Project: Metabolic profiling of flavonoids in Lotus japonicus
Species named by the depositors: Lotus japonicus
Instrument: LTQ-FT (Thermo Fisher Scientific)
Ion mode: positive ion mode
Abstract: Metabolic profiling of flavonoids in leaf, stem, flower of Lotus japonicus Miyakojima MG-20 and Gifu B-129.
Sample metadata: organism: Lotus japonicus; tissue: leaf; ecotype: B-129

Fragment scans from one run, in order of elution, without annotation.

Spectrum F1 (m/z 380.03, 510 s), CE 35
219.20   4
310.03   17
311.00   42
311.97   100
312.98   13

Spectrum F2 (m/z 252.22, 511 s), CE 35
175.11   5
207.03   100
208.22   11
232.98   3

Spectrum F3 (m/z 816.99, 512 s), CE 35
242.18   8
343.99   8
346.10   16
437.93   46
438.95   10
439.97   100
441.00   18
441.98   37
457.54   9
533.91   14

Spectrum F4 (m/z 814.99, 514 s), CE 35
343.99   22
345.98   17
437.91   100
439.00   17
439.97   98
441.14   15
441.95   16
455.50   15
457.53   12
533.88   15

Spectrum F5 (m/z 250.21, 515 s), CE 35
100.99   6
114.93   30
117.06   11
173.01   100
174.06   14
175.04   7
231.01   5

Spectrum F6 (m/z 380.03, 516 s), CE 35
219.15   6
309.96   13
310.94   39
311.94   100
312.90   13

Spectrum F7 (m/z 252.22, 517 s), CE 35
175.06   4
207.10   100
208.11   9
233.00   3

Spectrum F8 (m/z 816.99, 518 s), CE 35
344.04   10
346.06   16
437.96   41
439.23   12
440.01   100
440.98   13
441.96   38
457.41   11
533.98   11
535.99   7

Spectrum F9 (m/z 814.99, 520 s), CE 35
343.94   19
345.95   13
437.96   97
438.98   15
439.99   100
441.01   11
441.97   15
455.57   8
531.96   13
534.02   13

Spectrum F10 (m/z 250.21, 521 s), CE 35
100.96   5
114.95   31
116.12   3
117.06   10
172.98   100
173.99   10
174.98   9
230.99   6

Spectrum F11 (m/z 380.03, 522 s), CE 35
219.22   5
309.95   18
310.97   45
311.93   100
312.99   12

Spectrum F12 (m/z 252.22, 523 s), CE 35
175.04   4
207.06   100
208.11   11
209.80   3
232.93   5

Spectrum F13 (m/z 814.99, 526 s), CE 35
242.15   10
343.92   20
346.06   17
438.00   100
438.96   15
439.95   94
440.97   9
441.96   18
531.94   16
533.95   11

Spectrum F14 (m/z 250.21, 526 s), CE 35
101.02   5
114.98   31
117.03   13
173.00   100
174.01   11
175.00   7
231.03   6

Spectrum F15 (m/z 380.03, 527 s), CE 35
219.07   6
310.02   19
310.99   44
311.98   100
312.95   13

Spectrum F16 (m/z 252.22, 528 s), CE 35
175.15   4
206.99   100
208.07   13
209.96   3
232.99   3

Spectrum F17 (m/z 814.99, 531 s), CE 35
242.07   10
343.98   19
346.04   13
437.93   99
438.99   17
439.99   100
442.08   18
455.54   9
531.95   11
534.02   13

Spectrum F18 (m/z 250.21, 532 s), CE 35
101.04   6
115.08   32
116.19   4
117.03   15
173.03   100
174.03   15
175.07   9
230.89   8

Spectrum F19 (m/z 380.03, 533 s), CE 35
219.19   5
309.93   25
310.96   43
311.96   100
313.06   11

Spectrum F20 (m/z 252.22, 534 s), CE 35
175.09   5
207.04   100
208.14   10
209.03   3
209.87   4
232.99   6

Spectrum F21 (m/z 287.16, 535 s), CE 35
107.11   6
199.19   6
240.23   6
241.09   11
244.42   8
245.17   8
246.13   9
246.98   26
268.87   100
270.00   24

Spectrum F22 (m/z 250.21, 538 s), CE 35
101.04   6
114.95   30
116.05   3
117.15   11
173.04   100
174.05   9
174.98   7
230.86   5

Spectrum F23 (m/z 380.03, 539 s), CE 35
219.10   5
310.00   21
311.09   49
312.02   100
313.08   12

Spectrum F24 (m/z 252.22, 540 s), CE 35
175.18   4
207.06   100
208.03   9
210.00   3
233.08   6

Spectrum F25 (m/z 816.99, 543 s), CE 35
343.98   11
346.01   16
437.96   44
439.28   15
439.97   100
440.97   13
441.92   41
457.66   10
532.01   8
533.99   16

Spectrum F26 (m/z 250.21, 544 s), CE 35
100.97   5
114.96   30
117.04   11
172.98   100
173.99   10
175.04   7
230.93   5

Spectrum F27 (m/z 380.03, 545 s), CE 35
219.10   4
309.97   21
310.99   43
311.97   100
312.98   13

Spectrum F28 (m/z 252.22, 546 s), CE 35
175.04   5
207.01   100
208.14   13
209.92   6
233.08   4

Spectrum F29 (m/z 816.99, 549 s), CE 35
343.99   8
346.02   17
437.98   45
439.31   14
440.01   100
441.02   16
442.00   41
457.47   11
531.94   7
534.02   13

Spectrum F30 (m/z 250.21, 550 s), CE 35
101.05   6
114.97   33
117.02   11
173.01   100
174.05   11
175.03   8
230.97   5

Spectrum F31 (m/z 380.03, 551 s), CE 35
219.08   5
309.95   17
311.00   43
311.99   100
312.99   10

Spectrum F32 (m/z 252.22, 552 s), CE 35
164.87   4
175.12   4
207.04   100
208.15   10
210.01   4
211.99   5
233.04   7

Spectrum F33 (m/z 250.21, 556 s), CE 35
100.95   6
114.96   31
117.12   8
172.99   100
174.03   12
174.91   6
230.98   6

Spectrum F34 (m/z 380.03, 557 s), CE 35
219.11   4
309.98   24
310.94   46
311.92   100
312.92   13

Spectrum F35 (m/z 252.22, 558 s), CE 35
122.12   3
175.09   4
207.03   100
208.07   10
212.08   9
232.94   5

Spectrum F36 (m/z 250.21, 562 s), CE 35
100.93   5
115.01   30
117.10   12
172.98   100
173.95   11
174.97   7
231.10   6

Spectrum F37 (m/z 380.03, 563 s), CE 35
219.11   4
309.92   20
310.92   44
311.93   100
312.90   13

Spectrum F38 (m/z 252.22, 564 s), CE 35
122.01   16
207.01   100
207.97   11
209.96   3
212.00   6
233.05   5
234.07   5

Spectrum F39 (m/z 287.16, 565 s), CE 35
107.08   11
189.96   18
240.53   13
241.15   12
244.46   13
245.13   16
247.03   54
268.23   35
269.06   100
270.21   12

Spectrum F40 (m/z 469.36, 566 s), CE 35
235.25   85
293.10   80
323.02   26
365.01   100
418.08   25
431.86   28
433.31   31
434.13   57
450.97   38
452.88   41

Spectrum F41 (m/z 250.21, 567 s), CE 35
100.98   5
114.95   28
117.09   13
122.13   7
173.01   100
174.05   11
175.00   7
230.96   6

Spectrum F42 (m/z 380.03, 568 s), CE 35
219.08   5
309.95   19
311.01   41
311.96   100
313.00   12

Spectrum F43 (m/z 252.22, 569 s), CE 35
122.10   27
130.09   4
175.14   4
207.08   100
208.08   8
211.95   5
233.07   4
234.02   10

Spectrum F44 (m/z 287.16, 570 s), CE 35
185.22   15
214.19   10
240.94   12
241.90   12
245.01   21
247.04   39
265.66   12
268.16   14
268.94   100
270.05   18

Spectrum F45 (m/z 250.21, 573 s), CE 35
100.99   5
114.99   33
117.01   12
122.03   5
172.99   100
174.02   11
174.97   9
230.97   7

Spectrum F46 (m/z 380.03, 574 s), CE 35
219.08   7
309.99   16
311.08   50
311.99   100
312.98   11

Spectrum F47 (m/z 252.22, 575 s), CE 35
122.09   15
175.16   6
197.11   3
207.05   100
208.08   14
212.00   4
232.99   6
234.04   4

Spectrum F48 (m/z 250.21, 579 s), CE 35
101.02   7
114.97   29
117.12   12
172.97   100
174.02   12
174.99   9
230.91   5

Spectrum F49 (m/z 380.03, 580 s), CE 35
219.25   5
309.95   28
311.12   56
311.98   100
313.00   13

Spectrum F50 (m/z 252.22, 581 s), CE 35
122.08   7
175.05   4
207.06   100
208.12   7
234.03   3

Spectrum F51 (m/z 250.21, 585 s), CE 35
101.10   7
114.98   33
117.05   13
173.05   100
174.05   11
175.08   8
230.95   5

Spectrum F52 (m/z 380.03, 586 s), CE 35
219.20   4
309.93   15
310.94   45
311.90   100
312.90   14

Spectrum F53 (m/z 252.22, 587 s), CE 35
175.17   3
207.09   100
208.14   11

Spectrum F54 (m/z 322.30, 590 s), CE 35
176.04   14
193.11   100
249.11   22
277.07   26
280.02   18
281.07   16
301.14   12
303.07   12
303.99   17
305.06   10

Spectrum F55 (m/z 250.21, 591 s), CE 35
101.09   5
114.93   32
117.00   11
173.02   100
174.04   12
174.99   8
230.91   5

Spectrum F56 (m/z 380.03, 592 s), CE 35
309.97   25
310.99   44
311.97   100
312.97   11

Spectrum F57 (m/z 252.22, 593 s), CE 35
175.16   4
207.05   100
208.09   8

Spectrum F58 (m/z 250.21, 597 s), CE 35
101.00   6
114.94   33
117.11   12
173.00   100
173.96   10
175.03   8
230.90   5

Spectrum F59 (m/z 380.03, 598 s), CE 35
219.08   3
309.99   14
310.98   44
311.94   100
312.91   13

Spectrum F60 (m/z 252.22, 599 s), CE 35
175.03   4
207.08   100
208.11   12

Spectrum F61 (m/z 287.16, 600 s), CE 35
199.03   24
239.93   19
241.09   23
241.96   25
244.42   15
245.17   15
266.10   20
266.99   13
268.27   34
269.02   100

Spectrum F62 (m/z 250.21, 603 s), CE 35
100.92   6
114.99   32
116.15   3
117.04   12
172.96   100
174.02   11
175.03   8
230.93   6

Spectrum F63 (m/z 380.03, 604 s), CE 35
309.92   13
310.99   43
311.98   100
313.02   11

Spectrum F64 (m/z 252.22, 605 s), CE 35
175.09   4
207.06   100
208.14   11

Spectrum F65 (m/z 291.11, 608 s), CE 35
161.03   100
162.07   8
201.16   13
245.08   12
248.39   6
249.08   25
249.99   7
251.16   18
272.25   17
273.22   10

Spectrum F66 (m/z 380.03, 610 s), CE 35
219.21   4
309.92   19
310.96   44
311.92   100
312.93   12

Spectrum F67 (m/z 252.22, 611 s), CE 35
122.06   4
175.05   4
207.09   100
208.10   9
211.99   17
233.27   4

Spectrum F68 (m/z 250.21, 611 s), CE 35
101.04   8
114.94   31
116.01   3
117.06   11
173.03   100
174.08   11
175.00   9
230.93   6

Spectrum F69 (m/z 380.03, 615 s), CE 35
219.09   5
309.95   22
311.00   42
311.97   100
313.03   15

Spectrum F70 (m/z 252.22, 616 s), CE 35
122.06   7
175.05   5
207.08   100
208.09   12
233.19   5
234.14   5

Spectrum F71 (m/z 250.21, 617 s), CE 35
101.00   5
115.01   30
117.20   8
173.03   100
174.04   11
175.13   9
230.93   5

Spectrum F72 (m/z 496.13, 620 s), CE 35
193.09   20
322.10   100
323.14   11
367.10   83
368.08   10
407.12   3

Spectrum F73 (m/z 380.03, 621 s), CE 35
219.15   5
309.91   22
310.93   45
311.91   100
312.98   12

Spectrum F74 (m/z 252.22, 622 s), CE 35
122.06   15
175.07   3
207.04   100
207.96   12
233.02   6
234.15   4

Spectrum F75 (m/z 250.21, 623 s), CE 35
101.07   6
114.98   34
116.09   3
117.06   10
173.06   100
174.05   11
175.01   8
230.90   6

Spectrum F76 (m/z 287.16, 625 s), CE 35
189.76   11
213.15   17
225.91   14
241.30   17
243.17   19
245.08   18
267.97   23
268.90   100
270.01   18
277.65   12

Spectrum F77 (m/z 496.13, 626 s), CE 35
193.08   19
322.12   100
323.19   14
367.10   74
368.07   8
407.17   3

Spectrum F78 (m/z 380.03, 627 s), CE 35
219.09   6
309.96   16
310.93   37
311.95   100
312.99   10

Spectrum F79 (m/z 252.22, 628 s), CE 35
122.12   5
175.22   3
207.07   100
208.11   8
233.01   6

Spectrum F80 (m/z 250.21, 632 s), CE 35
101.05   6
115.01   28
117.11   12
172.98   100
174.04   12
175.04   7
230.99   6

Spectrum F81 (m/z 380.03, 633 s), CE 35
219.14   5
309.91   27
310.98   45
311.97   100
313.03   12

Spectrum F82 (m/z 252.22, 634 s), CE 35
175.11   4
207.05   100
208.08   10
233.12   7
235.14   3

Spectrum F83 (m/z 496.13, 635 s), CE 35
193.06   26
322.10   100
323.10   10
367.04   85
368.11   8

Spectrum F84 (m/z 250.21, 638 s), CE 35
101.02   6
114.96   34
117.08   11
173.01   100
174.04   9
175.01   8
230.93   6

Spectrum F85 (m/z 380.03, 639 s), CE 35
219.10   8
309.94   20
311.11   61
311.98   100
312.96   14

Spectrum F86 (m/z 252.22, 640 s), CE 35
174.96   5
207.04   100
208.11   10
233.11   5

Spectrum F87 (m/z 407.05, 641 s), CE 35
215.05   100
388.92   10
389.95   4

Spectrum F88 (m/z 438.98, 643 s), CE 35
305.01   3
333.06   8
376.87   5
393.91   77
394.95   15
402.90   10
419.77   5
420.86   100
421.91   14

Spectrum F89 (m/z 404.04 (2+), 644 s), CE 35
307.93   100
308.55   6

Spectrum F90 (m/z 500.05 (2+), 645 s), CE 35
307.92   47
324.10   13
369.05   10
403.70   100

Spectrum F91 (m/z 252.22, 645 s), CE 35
175.00   6
207.06   100
208.13   9

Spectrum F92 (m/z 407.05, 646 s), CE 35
215.05   100
388.85   4

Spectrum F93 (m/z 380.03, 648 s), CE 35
219.14   5
310.02   16
310.97   39
311.92   100
312.90   12

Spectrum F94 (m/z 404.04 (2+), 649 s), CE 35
308.05   100

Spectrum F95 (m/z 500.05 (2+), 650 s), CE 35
307.99   50
324.12   4
369.06   3
403.74   100

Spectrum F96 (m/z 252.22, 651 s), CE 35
172.99   4
175.03   4
207.03   100
208.24   9

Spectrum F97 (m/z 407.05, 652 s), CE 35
215.02   100
388.98   3

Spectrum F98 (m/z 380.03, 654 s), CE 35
219.04   6
309.97   27
310.97   44
311.93   100
313.01   13

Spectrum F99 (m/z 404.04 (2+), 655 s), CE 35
307.99   100

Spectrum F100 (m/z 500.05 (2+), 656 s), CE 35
307.96   48
324.14   6
369.11   4
403.71   100

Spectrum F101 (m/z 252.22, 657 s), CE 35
174.02   3
175.08   5
207.03   100
208.14   10

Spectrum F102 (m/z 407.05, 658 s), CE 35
215.03   100
388.83   5

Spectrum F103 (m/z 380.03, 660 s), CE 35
219.18   6
309.96   12
310.97   38
311.93   100
313.01   11

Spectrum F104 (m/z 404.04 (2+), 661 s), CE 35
308.05   100

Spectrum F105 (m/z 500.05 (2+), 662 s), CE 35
261.05   4
307.18   11
307.96   48
322.22   5
323.23   5
324.13   25
369.07   19
370.09   5
403.69   100
481.11   7

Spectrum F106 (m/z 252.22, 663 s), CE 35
175.20   4
207.08   100
208.07   12

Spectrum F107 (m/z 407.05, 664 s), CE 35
215.05   100
388.92   8
389.93   4

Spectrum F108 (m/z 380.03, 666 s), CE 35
219.09   6
309.98   38
311.00   43
311.97   100
313.04   11

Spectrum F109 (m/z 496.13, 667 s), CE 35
193.13   22
303.21   7
322.07   100
323.14   12
367.07   74
368.17   12

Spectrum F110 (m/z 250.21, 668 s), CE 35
101.03   6
114.94   35
116.99   12
172.98   100
174.06   13
175.09   7
230.94   6

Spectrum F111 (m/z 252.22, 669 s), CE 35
175.01   7
207.02   100
208.01   13

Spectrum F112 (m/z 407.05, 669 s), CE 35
215.05   100
388.92   8

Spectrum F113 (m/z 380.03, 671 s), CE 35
219.11   8
309.94   36
310.95   39
311.96   100
312.94   13

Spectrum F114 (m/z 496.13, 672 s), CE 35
176.09   4
193.07   26
303.18   7
322.08   100
323.16   11
367.11   79
368.17   9

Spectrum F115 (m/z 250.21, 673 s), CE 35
101.02   4
114.96   33
117.01   11
173.05   100
174.10   12
175.06   9
230.90   4

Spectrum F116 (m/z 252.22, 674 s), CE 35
174.11   3
175.11   3
207.09   100
208.20   9
233.03   3

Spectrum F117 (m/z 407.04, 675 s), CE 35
215.01   100
277.12   9
388.96   14

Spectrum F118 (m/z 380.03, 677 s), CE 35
219.21   8
309.94   29
310.95   45
311.93   100
312.96   13
